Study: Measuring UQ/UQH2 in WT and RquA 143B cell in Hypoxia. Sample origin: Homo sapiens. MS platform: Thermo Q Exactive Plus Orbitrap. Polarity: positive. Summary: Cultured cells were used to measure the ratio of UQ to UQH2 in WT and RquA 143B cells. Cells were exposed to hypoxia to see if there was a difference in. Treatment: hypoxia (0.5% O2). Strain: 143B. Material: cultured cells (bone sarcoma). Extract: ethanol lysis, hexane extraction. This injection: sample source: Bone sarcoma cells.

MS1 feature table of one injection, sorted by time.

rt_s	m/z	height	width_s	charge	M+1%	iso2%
46	880.486	8.5e4	1	1	79	-
46	933.535	8.4e4	2	-	-	-
46	907.531	8.4e4	3	-	-	-
46	846.633	7.8e4	2	-	-	-
46	666.239	6.6e4	2	1	35	-
46	650.387	5.4e4	2	-	-	-
46	929.489	5.2e4	2	-	-	-
46	651.971	5.0e4	1	-	-	-
46	734.226	4.5e4	2	-	-	-
46	910.542	1.5e5	5	1	57	-
46	862.625	1.3e5	4	-	-	-
46	920.547	1.0e5	4	-	-	-
46	944.550	9.9e4	4	1	57	-
46	783.073	7.9e4	1	-	-	-
46	887.581	6.4e4	2	-	-	-
46	948.484	6.4e4	3	1	60	-
46	710.226	5.6e4	1	-	-	-
46	914.797	5.5e4	1	-	-	-
46	846.809	5.2e4	1	-	-	-
46	866.687	5.1e4	1	-	-	-
46	974.512	4.3e4	1	-	-	-
46	948.811	3.9e4	1	-	-	-
46	694.921	3.8e4	2	-	-	-
46	843.603	3.6e4	1	-	-	-
47	691.937	9.7e4	3	2	66	-
47	669.921	7.5e4	2	-	-	-
47	853.556	6.8e4	3	-	-	-
47	990.789	1.3e5	1	1	19	-
47	642.238	8.4e4	2	1	31	-
47	778.808	4.7e4	1	-	-	-
47	968.553	3.6e4	3	-	-	-
47	787.838	3.5e4	2	1	71	-
47	912.779	6.6e4	1	-	-	-
47	844.788	5.4e4	1	-	-	-
47	776.801	5.4e4	1	-	-	-
47	710.804	4.8e4	1	-	-	-
47	640.821	1.4e5	1	1	12	45
47	708.811	1.0e5	1	-	-	-
47	660.804	9.1e4	1	-	-	-
47	902.581	7.9e4	1	-	-	-
